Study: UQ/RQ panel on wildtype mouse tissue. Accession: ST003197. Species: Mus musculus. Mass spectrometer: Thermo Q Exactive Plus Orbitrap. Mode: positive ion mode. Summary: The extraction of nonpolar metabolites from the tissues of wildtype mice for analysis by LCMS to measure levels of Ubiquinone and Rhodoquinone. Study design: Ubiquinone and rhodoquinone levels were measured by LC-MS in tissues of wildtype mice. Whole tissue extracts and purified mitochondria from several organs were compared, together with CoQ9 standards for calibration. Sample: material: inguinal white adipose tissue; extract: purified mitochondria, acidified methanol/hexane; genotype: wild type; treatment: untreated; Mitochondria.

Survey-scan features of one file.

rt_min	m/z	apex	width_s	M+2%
0.89	796.566	9.5e4	1	15
0.89	768.539	1.1e6	1	13
0.89	751.512	3.4e5	1	19
0.89	773.494	2.5e5	2	13
0.92	708.496	9.0e4	3	12
0.96	620.438	1.2e5	2	8
1.03	688.521	1.0e5	3	13
1.06	644.496	1.4e5	4	10
1.09	600.469	1.3e5	5	-
1.17	658.511	8.6e4	3	13
1.21	614.485	1.8e5	3	-
1.42	672.527	9.1e4	3	-
1.47	628.500	1.1e5	4	8
2.11	768.555	1.0e5	80	-
2.63	619.501	1.4e5	4	-
3.92	786.603	1.4e5	9	-
3.92	810.600	1.2e5	6	-
3.92	760.586	1.0e5	15	-
3.92	872.717	9.6e4	12	-
3.92	788.619	9.2e4	22	-
3.93	928.775	1.4e5	14	18
4.08	634.454	1.0e5	14	-
4.09	628.196	1.2e6	2	44
4.09	840.535	7.9e4	9	28
4.10	812.507	2.5e5	7	17
4.10	817.461	8.5e4	8	15
4.12	648.390	5.5e5	2	-
4.12	676.418	2.0e5	2	-
4.14	716.551	8.3e4	11	-
4.14	610.624	7.7e4	10	-
4.15	672.524	1.3e5	12	-
4.15	628.501	1.3e5	15	-
4.15	620.437	1.3e5	20	-
4.15	722.508	1.0e5	14	-
4.15	678.482	1.0e5	22	-
4.15	686.543	8.7e4	12	-
4.16	708.497	1.4e5	24	-
4.16	642.511	1.1e5	17	-
4.17	665.464	7.4e4	13	-
4.20	631.363	2.4e5	4	-
4.20	896.555	2.4e5	2	-
4.20	906.566	9.4e4	7	-
4.20	688.521	8.2e4	12	-
4.20	780.584	7.4e4	9	-
4.21	934.567	2.0e5	6	-
4.22	648.481	9.5e4	13	-
4.22	856.520	9.5e4	10	-
4.22	793.585	8.9e4	11	-
4.23	632.395	2.5e6	2	-
4.23	615.369	1.8e6	2	-
4.23	702.215	1.4e6	2	52
4.23	660.424	1.1e6	2	-
4.23	637.347	1.3e5	2	19
4.23	706.522	1.2e5	12	-
4.23	603.966	1.1e5	13	-
4.23	764.562	1.0e5	12	-
4.23	735.548	9.6e4	12	-
4.23	619.457	8.0e4	11	-
4.23	822.603	7.9e4	10	-
4.24	607.392	7.4e5	2	9
4.24	680.478	1.7e5	15	-
4.24	653.455	1.0e5	2	-
4.24	674.517	9.6e4	4	-
4.27	623.385	1.2e5	2	-
4.28	690.528	2.7e5	10	-
4.28	661.510	2.5e5	10	-
4.28	632.485	1.9e5	13	-
4.28	603.452	1.6e5	12	-
4.29	685.386	1.3e5	13	-
4.30	787.478	2.2e5	3	-
4.30	656.508	2.0e5	4	38
4.30	633.490	8.3e4	16	-
4.31	962.634	4.2e5	4	-
4.31	644.502	1.1e5	20	-
4.31	702.537	9.7e4	20	-
4.31	608.556	8.8e4	4	-
4.31	652.556	8.7e4	6	-
4.31	732.541	8.3e4	3	-
4.31	638.575	7.8e4	11	-
4.32	698.454	5.0e5	2	-
4.32	615.370	4.8e5	3	-
4.32	666.438	4.1e5	2	-
4.32	710.488	4.0e5	3	-
4.32	687.412	9.1e4	2	-
4.32	650.547	7.9e4	6	-
4.33	647.421	4.5e5	2	13
4.33	748.569	2.7e5	9	-
4.33	636.441	1.9e5	2	-
4.33	641.367	1.7e5	36	-
4.34	695.444	1.5e6	2	-
4.34	712.470	1.2e6	2	-
4.34	740.500	8.3e5	2	-
4.34	714.468	1.3e5	2	-
4.35	717.422	3.9e5	4	13
4.35	719.548	2.8e5	10	-
4.36	679.450	7.3e6	2	11
4.36	724.506	2.4e6	2	-
4.36	701.428	1.5e6	2	-
4.36	776.233	1.2e6	2	63
4.36	749.070	2.3e5	9	-
4.36	806.609	2.1e5	7	-
4.36	835.632	1.4e5	7	-
4.36	620.437	1.2e5	21	-
4.36	767.514	9.2e4	2	-
4.36	607.386	7.9e4	4	-
4.37	777.590	2.4e5	8	-
4.38	864.652	9.7e4	8	-
4.38	603.522	8.9e4	3	-
4.38	865.667	7.4e4	9	-
4.39	711.435	1.3e5	2	-
4.41	893.699	1.0e5	13	-
4.42	627.416	1.0e5	4	-
4.44	647.423	5.1e6	2	-
4.44	726.485	1.3e6	2	-
4.44	703.411	6.8e5	2	-
4.44	710.452	4.4e5	4	19
4.44	623.387	4.2e5	2	14
4.44	754.514	2.3e5	2	-
4.44	698.449	1.5e5	4	-
4.45	649.405	3.3e6	2	10
4.45	694.460	9.9e5	2	-
4.45	671.384	4.8e5	3	-
4.45	722.492	3.3e5	3	-
4.45	665.455	8.4e4	10	-
4.45	612.610	7.4e4	25	-
4.46	666.429	3.3e5	4	-
4.46	707.441	9.8e4	2	-
4.46	752.507	7.9e4	7	-
4.48	636.579	1.1e5	3	-
4.49	635.380	1.2e5	2	-
4.49	794.682	8.4e4	6	-
4.50	850.253	6.8e5	3	70
4.50	639.383	3.8e5	3	-
4.50	721.461	2.9e5	2	-
4.50	860.610	9.8e4	2	-
4.50	744.452	8.4e4	6	-
4.51	712.470	7.7e5	2	-
4.51	738.486	4.1e5	2	-
4.51	740.499	3.2e5	4	-
4.51	695.448	3.0e5	4	-
4.51	888.638	2.3e5	5	26
4.51	766.520	1.8e5	2	-
4.51	717.425	1.7e5	4	-
4.51	743.437	1.4e5	3	-
4.51	637.399	1.3e5	2	-
4.51	714.472	1.1e5	2	-
4.51	798.650	9.0e4	2	-
4.52	658.542	3.6e5	2	-
4.52	684.556	2.1e5	3	-
4.52	750.653	8.3e4	7	-
4.52	749.514	7.5e4	3	-
4.53	634.543	1.1e6	2	-
4.53	830.636	5.0e5	3	-
4.53	639.496	4.0e5	3	-
4.53	744.568	2.7e5	3	-
4.53	617.514	2.2e5	2	-
4.53	835.584	2.0e5	4	-
4.53	691.512	1.9e5	3	-
4.53	757.624	1.3e5	5	-
4.53	615.582	9.8e4	5	-
4.53	614.475	9.8e4	5	-
4.53	672.530	9.2e4	9	-
4.53	852.714	8.4e4	9	-
4.53	668.533	8.1e4	5	-
4.53	730.560	8.1e4	7	-
4.53	662.581	7.4e4	4	-
4.53	654.566	7.4e4	5	-
4.53	993.734	7.4e4	3	-
4.53	794.689	7.4e4	4	-
4.54	607.393	4.2e6	2	10
4.54	624.419	1.7e6	2	-
4.54	652.451	1.4e6	2	-
4.54	936.752	9.7e5	2	-
4.54	643.483	8.8e5	2	11
4.54	680.478	7.9e5	2	-
4.54	962.770	7.9e5	3	29
4.54	659.531	5.1e5	4	-
4.54	686.554	4.1e5	3	59
4.54	660.535	3.8e5	2	-
4.54	720.574	3.6e5	4	-
4.54	941.705	2.9e5	2	-
4.54	629.374	2.8e5	2	-
4.54	967.722	2.3e5	3	-
4.54	718.559	2.3e5	4	-
4.54	701.564	2.3e5	4	40
4.54	714.589	2.1e5	4	-
4.54	694.458	2.1e5	2	-
4.54	694.570	2.1e5	3	-
4.54	705.522	1.9e5	2	-
4.54	665.464	1.9e5	5	-
4.54	719.551	1.9e5	2	-
4.54	772.603	1.9e5	4	-
4.54	721.588	1.4e5	4	-
4.54	910.740	1.4e5	4	-
4.54	736.528	1.4e5	6	-
4.54	812.642	1.3e5	3	-
4.54	898.761	1.3e5	4	-
4.54	911.725	1.2e5	7	-
4.54	760.596	1.2e5	7	-
4.54	716.581	1.2e5	3	-
4.54	746.584	1.2e5	3	-
4.54	788.609	1.2e5	3	-
4.54	816.628	1.2e5	11	84
4.54	917.700	1.1e5	7	-
4.54	897.738	1.1e5	15	-
4.54	844.650	1.1e5	4	-
4.54	918.730	1.1e5	9	-
4.54	922.745	1.0e5	7	-
4.54	706.502	1.0e5	6	-
4.54	610.621	1.0e5	7	-
4.54	874.781	1.0e5	2	-
4.54	680.608	1.0e5	12	-
4.54	867.709	1.0e5	11	-
4.54	808.699	9.7e4	5	-
4.54	601.529	9.7e4	4	-
4.54	774.612	9.7e4	2	-
4.54	858.670	9.5e4	11	-
4.54	924.731	9.3e4	4	-
4.54	730.567	9.0e4	6	-
4.54	799.639	8.9e4	6	-
4.54	915.702	8.8e4	6	-
4.54	856.657	8.7e4	4	-
4.54	826.671	8.6e4	7	-
4.54	802.622	8.2e4	4	-
4.54	800.643	8.0e4	6	-
4.54	650.430	8.0e4	2	-
4.54	966.750	7.8e4	4	-
4.54	756.621	7.7e4	5	-
4.54	934.721	7.6e4	5	-
4.54	952.765	7.4e4	7	-
4.54	912.740	7.4e4	3	-
4.55	631.494	8.1e5	2	11
4.55	641.471	4.2e5	2	-
4.55	674.532	4.1e5	2	-
4.55	770.600	1.0e5	5	-
4.55	724.618	8.6e4	5	-
4.55	870.715	7.5e4	6	-
4.57	679.450	7.7e5	3	-
4.57	696.475	6.4e5	3	-
4.57	724.506	5.4e5	3	-
4.57	623.389	4.3e5	2	-
4.57	621.407	2.7e5	4	-
4.57	638.436	1.1e5	4	-
4.57	706.621	1.1e5	4	-
4.57	923.728	8.2e4	7	-
4.58	628.491	8.9e4	3	-
4.59	647.460	4.2e6	3	11
4.59	604.543	1.2e5	7	-
4.59	678.473	9.3e4	12	-
4.59	764.673	8.5e4	6	-
4.59	810.709	7.7e4	4	-
4.60	692.517	8.0e5	3	-
4.60	669.439	2.3e5	3	14
4.60	786.616	2.1e5	8	32
4.60	961.805	1.3e5	4	-
4.60	791.564	1.1e5	5	-
4.60	960.774	1.1e5	5	-
4.60	611.458	7.5e4	4	-
4.61	812.628	2.3e5	2	-
4.61	603.534	1.7e5	12	-
4.61	939.835	1.6e5	2	-
4.61	726.571	1.5e5	2	-
4.61	838.641	1.4e5	6	-
4.61	696.586	1.3e5	9	-
4.61	662.602	1.2e5	3	-
4.61	817.584	1.0e5	7	-
4.61	785.588	7.8e4	3	-
4.61	840.671	7.6e4	7	-
4.62	626.588	1.4e5	3	-
4.62	741.457	1.3e5	2	-
4.63	636.557	3.5e5	2	23
4.63	641.511	3.0e5	2	-
4.63	601.519	2.3e5	2	-
4.63	615.496	2.1e5	3	-
4.63	610.540	1.8e5	2	-
4.63	644.594	1.3e5	6	-
4.63	822.711	9.4e4	7	-
4.63	657.479	8.8e4	2	-
4.64	647.420	3.0e5	2	-
4.64	853.651	1.6e5	3	-
4.64	916.745	1.5e5	4	-
4.64	909.708	1.3e5	10	90
4.64	931.710	1.2e5	5	-
4.64	827.645	1.1e5	2	-
4.64	935.728	1.1e5	6	70
4.64	881.678	1.1e5	4	-
4.64	848.711	1.0e5	2	-
4.64	885.670	1.0e5	4	-
4.64	905.682	9.8e4	4	-
4.64	800.628	9.5e4	4	-
4.64	944.744	9.1e4	6	-
4.64	720.636	8.4e4	2	-
4.64	924.750	8.1e4	2	-
4.64	826.656	7.8e4	2	-
4.64	871.694	7.5e4	4	-
4.65	702.560	2.6e5	2	-
4.65	906.709	2.1e5	11	-
4.65	879.670	2.1e5	3	-
4.65	874.714	1.4e5	4	-
4.65	778.686	1.2e5	4	-
4.65	883.683	8.5e4	10	-
4.65	891.688	8.3e4	9	-
4.66	732.488	2.6e5	3	-
4.66	696.473	1.7e5	4	-
4.66	618.568	1.5e5	2	-
4.66	924.268	1.5e5	3	81
4.66	729.417	1.2e5	9	-
4.66	861.625	1.0e5	4	-
4.66	707.514	9.1e4	4	-
4.66	634.453	7.5e4	7	-
4.66	773.440	7.4e4	10	-
4.67	623.386	1.1e6	2	10
4.67	836.569	5.0e5	6	-
4.67	752.526	3.0e5	10	-
4.67	724.505	2.8e5	3	-
4.67	625.476	2.6e5	3	-
4.67	723.498	1.7e5	4	-
4.67	774.559	1.4e5	6	-
4.67	612.615	9.2e4	8	-
4.67	776.552	8.6e4	7	-
4.67	721.494	8.4e4	3	-
4.68	764.565	2.9e5	6	-
4.68	797.379	2.4e5	5	-
4.68	976.766	2.3e5	7	-
4.68	799.367	1.4e5	5	-
4.68	766.375	1.3e5	5	-
4.69	680.234	2.2e5	5	-
4.69	734.431	1.3e5	3	-
4.69	708.250	9.5e4	7	-
4.69	662.881	8.1e4	4	-
4.70	663.454	1.5e8	4	11
4.70	680.479	3.7e7	5	12
4.70	685.434	9.6e6	4	11
4.70	736.541	7.7e6	5	13
4.70	701.408	7.2e6	3	19
4.70	607.391	5.8e6	4	9
4.70	726.460	2.0e6	3	12
4.70	750.521	1.5e6	7	-
4.70	663.220	1.1e6	4	-
4.70	663.688	1.1e6	4	-
4.70	732.940	7.0e5	3	11
4.70	733.432	4.8e5	3	-
4.70	663.153	3.7e5	4	-
4.70	722.515	3.1e5	6	-
4.70	663.756	3.1e5	4	-
4.70	691.908	1.8e5	3	-
4.70	663.087	1.8e5	4	-
4.70	752.947	1.7e5	3	-
4.70	633.415	9.2e4	5	-
4.70	681.287	8.9e4	4	-
4.70	664.822	8.3e4	3	-
4.70	694.490	7.7e4	3	-
4.71	708.510	1.4e7	6	13
4.71	792.602	8.8e5	5	27
4.71	762.553	7.2e5	7	-
4.71	807.403	3.4e5	5	-
4.71	975.767	3.1e5	6	-
4.71	806.405	2.5e5	5	-
4.71	680.723	2.3e5	5	-
4.71	663.821	1.8e5	4	-
4.71	712.927	1.3e5	3	-
4.71	819.592	1.3e5	6	-
4.71	767.583	1.3e5	5	-
4.71	832.530	1.2e5	3	-
4.71	692.914	1.1e5	2	-
4.71	721.504	1.0e5	4	-
4.71	708.767	9.3e4	6	-
4.72	837.571	3.4e5	6	-
4.72	788.641	2.1e5	3	-
4.72	798.365	2.0e5	6	-
4.72	814.641	1.8e5	8	-
4.72	892.691	1.7e5	8	-
4.72	796.376	1.5e5	5	-
4.72	704.399	1.4e5	3	-
4.72	706.498	1.3e5	6	-
4.72	775.556	1.1e5	8	-
4.72	841.663	7.6e4	5	-
4.73	731.489	6.7e5	8	-
4.74	907.698	2.6e5	17	-
4.74	833.593	1.9e5	5	-
4.74	887.672	1.8e5	6	-
4.74	632.580	1.7e5	4	-
4.74	647.458	1.2e5	2	-
4.74	848.686	1.2e5	5	-
4.75	879.671	1.0e5	3	-
4.75	905.670	9.3e4	4	-
4.75	853.648	7.6e4	9	-
4.76	908.718	3.0e5	18	-
4.76	913.695	2.1e5	12	-
4.76	880.693	1.7e5	5	-
4.76	874.704	1.3e5	7	-
4.76	873.694	1.2e5	8	-
4.76	931.688	9.4e4	6	-
4.76	613.473	8.8e4	4	-
4.77	728.583	3.2e5	3	-
4.77	934.740	3.1e5	5	-
4.77	939.704	2.0e5	10	-
4.77	933.711	1.7e5	16	-
4.77	899.709	1.5e5	5	-
4.77	900.719	1.4e5	5	-
